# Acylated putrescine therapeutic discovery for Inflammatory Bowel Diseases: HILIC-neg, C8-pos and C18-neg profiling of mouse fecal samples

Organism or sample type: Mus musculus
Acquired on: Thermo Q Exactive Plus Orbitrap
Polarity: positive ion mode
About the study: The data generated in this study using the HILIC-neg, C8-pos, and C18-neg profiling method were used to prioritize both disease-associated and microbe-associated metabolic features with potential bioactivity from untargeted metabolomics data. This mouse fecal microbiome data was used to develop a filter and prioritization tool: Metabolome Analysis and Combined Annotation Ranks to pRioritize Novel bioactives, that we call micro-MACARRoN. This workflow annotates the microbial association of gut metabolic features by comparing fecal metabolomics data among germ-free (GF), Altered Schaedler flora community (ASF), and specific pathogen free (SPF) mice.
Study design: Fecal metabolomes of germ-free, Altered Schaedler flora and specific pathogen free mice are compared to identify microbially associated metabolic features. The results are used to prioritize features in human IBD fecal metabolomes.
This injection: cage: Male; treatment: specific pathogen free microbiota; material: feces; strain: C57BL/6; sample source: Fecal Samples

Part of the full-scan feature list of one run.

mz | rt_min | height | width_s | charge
568.566 | 7.69 | 4.7e6 | 5 | -
423.380 | 7.69 | 2.5e6 | 4 | 1
418.425 | 7.69 | 1.7e6 | 3 | 1
401.398 | 7.69 | 1.7e6 | 3 | 1
409.344 | 7.70 | 3.8e6 | 4 | 1
387.362 | 7.70 | 2.8e6 | 4 | 1
734.577 | 7.70 | 5.9e6 | 5 | 1
657.825 | 7.70 | 1.5e6 | 9 | 1
369.351 | 7.70 | 1.4e6 | 3 | 1
736.208 | 7.70 | 1.4e6 | 8 | 1
643.485 | 7.71 | 2.9e6 | 9 | 1
368.388 | 7.71 | 1.5e6 | 4 | -
643.150 | 7.72 | 2.5e6 | 10 | -
643.819 | 7.72 | 1.9e6 | 9 | -
416.364 | 7.72 | 4.7e6 | 3 | 1
706.524 | 7.72 | 1.6e6 | 7 | 3
415.356 | 7.72 | 1.4e6 | 4 | -
413.378 | 7.73 | 1.9e8 | 4 | 1
435.359 | 7.73 | 1.8e7 | 5 | 1
825.747 | 7.73 | 8.9e6 | 3 | 1
444.420 | 7.73 | 5.7e6 | 6 | 1
847.729 | 7.73 | 3.3e6 | 3 | 1
750.711 | 7.73 | 1.4e6 | 4 | 1
691.848 | 7.76 | 1.5e6 | 9 | 1
449.396 | 7.78 | 2.2e6 | 4 | 1
692.182 | 7.78 | 1.8e6 | 9 | -
677.508 | 7.80 | 1.8e6 | 10 | -
677.173 | 7.82 | 1.6e6 | 10 | 1
662.498 | 7.83 | 2.7e6 | 10 | 3
465.391 | 7.84 | 3.0e6 | 4 | 1
460.436 | 7.84 | 2.2e6 | 4 | 1
740.880 | 7.84 | 1.6e6 | 9 | 3
718.582 | 7.85 | 3.2e6 | 4 | 1
740.566 | 7.85 | 2.3e6 | 4 | 1
409.383 | 7.85 | 1.5e6 | 6 | 1
572.525 | 7.88 | 1.2e7 | 5 | 1
594.506 | 7.88 | 7.7e6 | 3 | 1
716.522 | 7.88 | 1.6e6 | 5 | -
725.870 | 7.88 | 1.5e6 | 8 | 1
650.475 | 7.90 | 2.5e6 | 5 | 1
726.205 | 7.90 | 1.7e6 | 9 | 1
721.585 | 7.92 | 2.0e6 | 3 | 1
711.195 | 7.92 | 1.7e6 | 8 | 3
431.386 | 7.92 | 1.1e7 | 4 | 1
444.404 | 7.92 | 3.8e6 | 3 | 1
397.383 | 7.92 | 2.9e6 | 3 | -
445.367 | 7.92 | 2.6e6 | 6 | 1
625.551 | 7.92 | 2.1e6 | 4 | -
452.362 | 7.92 | 1.9e6 | 5 | -
453.369 | 7.92 | 1.7e6 | 5 | 1
430.380 | 7.94 | 2.3e7 | 4 | -
429.372 | 7.94 | 1.5e7 | 4 | -
716.566 | 7.94 | 4.8e6 | 3 | 1
738.548 | 7.94 | 4.8e6 | 4 | 1
580.530 | 7.94 | 2.3e6 | 3 | 1
696.520 | 7.94 | 1.8e6 | 8 | 3
697.189 | 7.95 | 1.4e6 | 9 | -
423.359 | 7.96 | 4.7e6 | 4 | 1
401.378 | 7.96 | 4.2e6 | 4 | 1
383.367 | 7.96 | 1.7e6 | 3 | 1
418.404 | 7.96 | 1.5e6 | 3 | 1
681.845 | 7.97 | 3.1e6 | 9 | 3
682.513 | 7.98 | 1.9e6 | 10 | -
745.552 | 8.02 | 1.5e6 | 9 | 3
556.530 | 8.02 | 5.0e6 | 8 | 1
578.512 | 8.03 | 3.7e6 | 7 | 1
685.624 | 8.03 | 4.0e6 | 4 | 1
435.359 | 8.04 | 1.6e6 | 4 | 1
730.542 | 8.05 | 1.6e6 | 9 | 3
715.867 | 8.06 | 1.6e6 | 9 | -
716.202 | 8.08 | 1.9e6 | 9 | 3
779.575 | 8.10 | 1.4e6 | 8 | -
665.494 | 8.10 | 2.9e6 | 6 | -
444.420 | 8.10 | 1.6e6 | 5 | 1
540.535 | 8.10 | 1.6e6 | 3 | 1
427.393 | 8.10 | 1.6e6 | 5 | 1
409.382 | 8.10 | 1.4e6 | 5 | 1
701.192 | 8.12 | 2.9e6 | 9 | 1
701.860 | 8.12 | 2.2e6 | 9 | 1
664.491 | 8.12 | 7.2e6 | 6 | -
740.564 | 8.13 | 1.4e6 | 4 | 1
596.597 | 8.13 | 1.3e7 | 3 | 1
701.526 | 8.13 | 3.4e6 | 9 | -
554.514 | 8.14 | 8.1e6 | 4 | 1
576.496 | 8.15 | 5.8e6 | 4 | 1
536.503 | 8.15 | 4.8e6 | 3 | 1
764.899 | 8.15 | 1.6e6 | 8 | 3
313.273 | 8.16 | 1.6e6 | 7 | 1
749.889 | 8.16 | 1.3e6 | 9 | 3
256.263 | 8.20 | 2.7e6 | 470 | 1
735.549 | 8.20 | 1.8e6 | 10 | -
226.180 | 8.21 | 2.2e6 | 419 | -
655.525 | 8.21 | 1.8e6 | 4 | 1
437.375 | 8.21 | 9.3e6 | 6 | 1
592.527 | 8.21 | 4.3e6 | 4 | 1
735.214 | 8.21 | 1.5e6 | 9 | -
570.545 | 8.22 | 9.0e6 | 4 | -
415.393 | 8.23 | 1.2e7 | 4 | 1
432.420 | 8.23 | 4.9e6 | 4 | 1
397.382 | 8.23 | 4.6e6 | 4 | 1
571.548 | 8.23 | 3.4e6 | 4 | -
720.539 | 8.23 | 2.5e6 | 9 | 3
562.519 | 8.23 | 1.5e6 | 4 | -
703.574 | 8.24 | 1.9e7 | 4 | 1
702.506 | 8.24 | 2.3e6 | 6 | -
705.580 | 8.25 | 2.1e6 | 4 | 1
566.550 | 8.26 | 1.3e6 | 5 | 1
547.399 | 8.27 | 1.5e6 | 4 | 1
550.628 | 8.28 | 4.4e6 | 4 | 1
769.571 | 8.29 | 1.6e6 | 7 | -
581.436 | 8.32 | 1.4e6 | 7 | -
782.569 | 8.33 | 6.1e6 | 4 | 1
578.511 | 8.33 | 1.7e6 | 3 | 1
556.530 | 8.33 | 1.6e6 | 4 | 1
665.532 | 8.36 | 1.5e6 | 5 | 1
739.886 | 8.36 | 2.2e6 | 9 | 3
520.508 | 8.38 | 2.3e6 | 3 | 1
560.501 | 8.38 | 7.4e6 | 4 | 1
538.519 | 8.38 | 6.3e6 | 4 | 1
740.548 | 8.38 | 4.0e6 | 5 | 1
653.532 | 8.39 | 2.0e6 | 5 | 1
678.506 | 8.40 | 4.0e6 | 4 | 1
562.520 | 8.42 | 1.5e6 | 3 | 1
705.590 | 8.42 | 4.6e6 | 4 | 1
490.425 | 8.45 | 6.1e7 | 3 | 1
473.399 | 8.45 | 1.5e7 | 3 | 1
504.441 | 8.45 | 8.6e6 | 4 | 1
495.380 | 8.45 | 3.3e6 | 3 | 1
531.452 | 8.45 | 2.4e6 | 4 | 1
759.233 | 8.46 | 1.8e6 | 9 | -
759.902 | 8.49 | 1.6e6 | 9 | 1
691.548 | 8.50 | 3.3e6 | 4 | 1
758.569 | 8.52 | 1.5e7 | 4 | 1
540.535 | 8.53 | 3.2e6 | 4 | 1
562.517 | 8.53 | 2.8e6 | 4 | 1
782.569 | 8.54 | 2.7e6 | 4 | -
624.628 | 8.56 | 7.7e6 | 3 | 1
637.480 | 8.57 | 6.3e6 | 4 | 1
632.524 | 8.57 | 4.7e6 | 4 | 1
679.548 | 8.58 | 2.3e6 | 6 | 1
709.522 | 8.59 | 1.8e6 | 4 | 1
778.581 | 8.59 | 1.3e6 | 8 | -
778.915 | 8.60 | 1.6e6 | 9 | 3
784.585 | 8.67 | 7.4e6 | 5 | 1
667.548 | 8.67 | 1.5e6 | 4 | 1
734.569 | 8.68 | 3.2e6 | 4 | 1
723.537 | 8.76 | 2.3e6 | 5 | 1
552.432 | 8.76 | 1.9e6 | 4 | -
613.480 | 8.76 | 1.6e6 | 4 | 1
583.451 | 8.77 | 2.0e6 | 4 | -
693.563 | 8.81 | 3.2e7 | 5 | 1
688.608 | 8.81 | 7.2e6 | 5 | 1
313.273 | 8.81 | 3.2e6 | 6 | 1
331.284 | 8.81 | 1.8e6 | 6 | 1
760.584 | 8.84 | 1.1e7 | 4 | 1
634.540 | 8.86 | 3.6e7 | 3 | 1
639.495 | 8.86 | 2.9e7 | 4 | 1
648.555 | 8.86 | 5.0e6 | 4 | 1
628.587 | 8.86 | 1.9e6 | 3 | -
655.469 | 8.87 | 2.7e6 | 4 | 1
768.576 | 8.87 | 2.1e6 | 3 | 1
579.440 | 8.90 | 2.7e6 | 5 | 1
601.422 | 8.93 | 1.6e6 | 6 | -
610.184 | 8.94 | 3.6e6 | 4 | 1
719.579 | 8.95 | 3.2e6 | 5 | -
397.383 | 8.95 | 1.6e6 | 5 | 1
577.480 | 8.95 | 1.5e6 | 5 | 1
720.583 | 8.97 | 1.4e6 | 5 | 1
540.535 | 8.97 | 5.6e6 | 4 | 1
523.508 | 8.97 | 2.4e6 | 4 | 1
786.600 | 8.98 | 5.6e6 | 4 | 1
624.556 | 9.04 | 2.5e6 | 3 | 1
737.553 | 9.04 | 2.5e6 | 4 | -
631.469 | 9.04 | 1.9e6 | 4 | 1
615.496 | 9.04 | 2.0e7 | 4 | 1
610.540 | 9.04 | 1.5e7 | 3 | 1
490.462 | 9.07 | 2.2e6 | 3 | 1
702.600 | 9.08 | 2.2e6 | 3 | 1
680.618 | 9.08 | 1.7e6 | 4 | 1
593.456 | 9.12 | 5.3e6 | 4 | 1
615.438 | 9.12 | 2.5e6 | 4 | 1
553.459 | 9.13 | 1.8e6 | 3 | 1
548.503 | 9.13 | 1.2e7 | 4 | 1
562.519 | 9.13 | 2.5e6 | 3 | 1
840.653 | 9.14 | 4.2e6 | 3 | 1
818.671 | 9.15 | 4.9e6 | 4 | 1
763.569 | 9.15 | 4.4e6 | 5 | 1
758.613 | 9.15 | 2.8e6 | 5 | 1
641.511 | 9.16 | 1.6e7 | 4 | 1
650.571 | 9.16 | 2.6e6 | 4 | 1
636.556 | 9.17 | 2.0e7 | 4 | 1
721.506 | 9.18 | 3.9e6 | 4 | 1
551.503 | 9.18 | 1.7e6 | 5 | 1
663.453 | 9.18 | 4.8e7 | 4 | 1
680.480 | 9.18 | 2.5e7 | 4 | 1
694.495 | 9.19 | 9.8e6 | 4 | 1
685.435 | 9.19 | 5.5e6 | 5 | 1
844.687 | 9.20 | 4.0e6 | 3 | 1
866.668 | 9.20 | 3.7e6 | 4 | 1
586.540 | 9.21 | 3.0e6 | 5 | 1
721.595 | 9.22 | 5.3e6 | 5 | 1
591.496 | 9.22 | 3.1e6 | 6 | 1
824.658 | 9.26 | 1.9e6 | 3 | 1
788.616 | 9.26 | 1.5e6 | 4 | -
678.600 | 9.31 | 6.4e6 | 4 | 1
656.619 | 9.32 | 8.5e6 | 4 | 1
617.511 | 9.34 | 6.0e6 | 4 | 1
612.556 | 9.35 | 7.7e6 | 3 | 1
626.572 | 9.35 | 1.5e6 | 3 | 1
832.687 | 9.35 | 4.0e6 | 3 | 1
854.669 | 9.35 | 3.5e6 | 3 | 1
580.545 | 9.37 | 2.9e6 | 3 | 1
682.634 | 9.37 | 1.0e7 | 3 | 1
704.616 | 9.38 | 7.4e6 | 4 | 1
568.566 | 9.40 | 2.4e6 | 4 | 1
643.527 | 9.47 | 8.1e6 | 4 | 1
638.572 | 9.47 | 6.1e6 | 4 | 1
640.623 | 9.49 | 3.8e6 | 4 | 1
662.605 | 9.49 | 3.2e6 | 4 | 1
670.634 | 9.53 | 5.0e6 | 3 | 1
684.202 | 9.53 | 4.4e6 | 3 | 1
692.616 | 9.53 | 4.3e6 | 3 | 1
868.684 | 9.55 | 4.8e6 | 4 | 1
846.702 | 9.56 | 4.0e6 | 4 | 1
682.634 | 9.60 | 2.7e6 | 3 | 1
579.534 | 9.60 | 2.5e6 | 4 | 1
704.616 | 9.60 | 2.5e6 | 3 | 1
619.527 | 9.63 | 6.1e6 | 5 | 1
614.572 | 9.64 | 4.6e6 | 5 | 1
313.273 | 9.65 | 1.6e6 | 5 | 1
601.517 | 9.66 | 3.2e6 | 4 | 1
654.640 | 9.71 | 2.2e6 | 4 | 1
676.621 | 9.71 | 1.7e6 | 3 | 1
707.635 | 9.72 | 3.4e6 | 4 | 1
684.650 | 9.74 | 1.0e7 | 4 | 1
706.632 | 9.74 | 7.4e6 | 5 | -
622.613 | 9.74 | 1.7e6 | 3 | 1
644.595 | 9.75 | 1.5e6 | 4 | 1
648.629 | 9.79 | 1.3e6 | 4 | 1
670.611 | 9.80 | 1.7e6 | 4 | 1
626.590 | 9.81 | 2.3e6 | 4 | 1
668.655 | 9.91 | 5.4e6 | 3 | 1
690.637 | 9.91 | 4.2e6 | 4 | 1
647.459 | 9.97 | 1.3e7 | 4 | 1
647.558 | 10.03 | 3.1e6 | 6 | 1
642.603 | 10.03 | 2.1e6 | 6 | 1
758.222 | 10.11 | 2.4e6 | 3 | 1
536.438 | 10.22 | 1.5e6 | 3 | 1
567.456 | 10.22 | 1.5e6 | 4 | 1
548.540 | 10.27 | 1.9e6 | 4 | 1
696.686 | 10.29 | 1.6e6 | 5 | 1
650.644 | 10.30 | 4.9e6 | 4 | 1
672.626 | 10.30 | 2.0e6 | 4 | 1
652.660 | 10.30 | 1.6e6 | 6 | 1
648.607 | 10.33 | 1.3e7 | 3 | 1
662.623 | 10.33 | 2.4e6 | 3 | 1
744.592 | 10.33 | 2.4e6 | 3 | 1
653.563 | 10.34 | 7.4e6 | 4 | 1
583.464 | 10.46 | 1.4e6 | 6 | -
562.535 | 10.48 | 8.5e6 | 3 | 1
545.508 | 10.48 | 2.2e6 | 5 | 1
814.670 | 10.48 | 7.8e6 | 3 | 1
819.626 | 10.48 | 6.4e6 | 4 | 1
828.686 | 10.48 | 1.4e6 | 4 | 1
802.725 | 10.61 | 5.9e6 | 4 | 1
780.743 | 10.62 | 4.7e6 | 4 | 1
680.691 | 10.64 | 2.5e6 | 4 | 1
702.673 | 10.64 | 1.5e6 | 4 | 1
754.649 | 10.65 | 2.3e6 | 3 | 1
759.604 | 10.65 | 1.4e6 | 4 | 1
816.741 | 10.74 | 8.3e6 | 4 | 1
794.759 | 10.75 | 7.3e6 | 4 | 1
812.655 | 10.77 | 3.7e6 | 3 | 1
817.610 | 10.77 | 2.7e6 | 4 | 1
721.625 | 10.99 | 1.7e6 | 4 | 1
716.669 | 11.00 | 4.1e6 | 3 | 1
836.653 | 11.00 | 1.6e6 | 4 | -
841.609 | 11.00 | 1.5e6 | 7 | 1
812.654 | 11.02 | 6.1e7 | 3 | 1
817.609 | 11.02 | 2.2e7 | 4 | 1
795.628 | 11.02 | 1.0e7 | 4 | 1
826.669 | 11.02 | 8.4e6 | 5 | 1
833.583 | 11.02 | 2.0e6 | 5 | 1
894.754 | 11.26 | 7.8e6 | 3 | 1
899.710 | 11.26 | 4.8e6 | 4 | 1
706.650 | 11.38 | 1.5e6 | 3 | 1
870.754 | 11.38 | 5.0e6 | 4 | -
875.710 | 11.38 | 3.2e6 | 4 | 1
871.758 | 11.40 | 3.0e6 | 4 | 1
766.649 | 11.41 | 3.8e6 | 3 | -
771.605 | 11.42 | 2.3e6 | 3 | 1
767.653 | 11.42 | 2.1e6 | 4 | 1
896.769 | 11.47 | 3.9e7 | 3 | 1
901.724 | 11.47 | 1.5e7 | 4 | 1
910.784 | 11.47 | 4.0e6 | 3 | 1
917.698 | 11.47 | 2.3e6 | 4 | 1
682.649 | 11.54 | 3.5e6 | 3 | 1
687.604 | 11.54 | 2.5e6 | 3 | 1
872.769 | 11.61 | 3.1e7 | 3 | 1
877.724 | 11.61 | 1.2e7 | 4 | 1
886.784 | 11.61 | 3.0e6 | 4 | 1
893.698 | 11.61 | 1.7e6 | 4 | 1
880.716 | 11.62 | 7.9e6 | 4 | 1
885.672 | 11.62 | 2.8e6 | 4 | 1
708.664 | 11.63 | 1.9e6 | 4 | 1
842.701 | 11.63 | 1.5e6 | 4 | 1
847.656 | 11.65 | 1.8e6 | 4 | 1
912.800 | 11.70 | 2.8e6 | 4 | 1
898.785 | 11.70 | 2.7e7 | 4 | 1
903.740 | 11.70 | 1.2e7 | 4 | 1
919.714 | 11.70 | 1.7e6 | 4 | 1
848.769 | 11.73 | 6.5e6 | 4 | 1
853.725 | 11.74 | 3.2e6 | 4 | 1
888.801 | 11.83 | 1.6e6 | 4 | 1
874.786 | 11.83 | 1.5e7 | 4 | 1
879.741 | 11.83 | 7.5e6 | 4 | 1
692.634 | 11.89 | 4.1e6 | 4 | 1
697.589 | 11.89 | 2.8e6 | 4 | 1
395.367 | 11.89 | 1.5e6 | 5 | 1
900.801 | 11.93 | 1.4e7 | 4 | 1
905.756 | 11.93 | 6.6e6 | 4 | 1
914.816 | 11.93 | 1.4e6 | 4 | 1
711.604 | 11.94 | 3.1e6 | 5 | 1
706.649 | 11.95 | 4.7e6 | 5 | 1
409.383 | 11.95 | 4.3e6 | 5 | 1
680.634 | 11.98 | 4.1e6 | 4 | 1
850.785 | 11.98 | 1.6e6 | 4 | 1
685.589 | 11.99 | 2.6e6 | 4 | 1
383.367 | 11.99 | 2.2e6 | 4 | 1
852.795 | 12.03 | 1.5e6 | 4 | 1
876.801 | 12.07 | 5.2e6 | 4 | 1
881.756 | 12.07 | 3.0e6 | 4 | 1
720.664 | 12.15 | 3.3e6 | 5 | 1
423.398 | 12.15 | 2.7e6 | 4 | 1
725.620 | 12.15 | 2.3e6 | 4 | 1
902.816 | 12.16 | 5.3e6 | 4 | 1
907.771 | 12.16 | 2.4e6 | 4 | 1
708.664 | 12.17 | 2.3e6 | 6 | -
694.649 | 12.18 | 1.3e7 | 4 | 1
397.382 | 12.18 | 7.3e6 | 4 | 1
699.604 | 12.18 | 6.3e6 | 5 | 1
682.649 | 12.18 | 1.6e6 | 5 | 1
701.620 | 12.37 | 3.5e6 | 9 | 1
696.665 | 12.38 | 3.2e6 | 9 | 1
423.398 | 12.45 | 1.5e6 | 10 | 1
397.383 | 12.49 | 2.4e6 | 5 | 1
360.323 | 13.19 | 3.0e6 | 124 | 1
288.289 | 13.54 | 3.6e6 | 348 | -
990.936 | 13.55 | 1.7e6 | 5 | 1
242.211 | 13.56 | 5.4e6 | 211 | -
282.905 | 13.72 | 1.4e6 | 132 | -
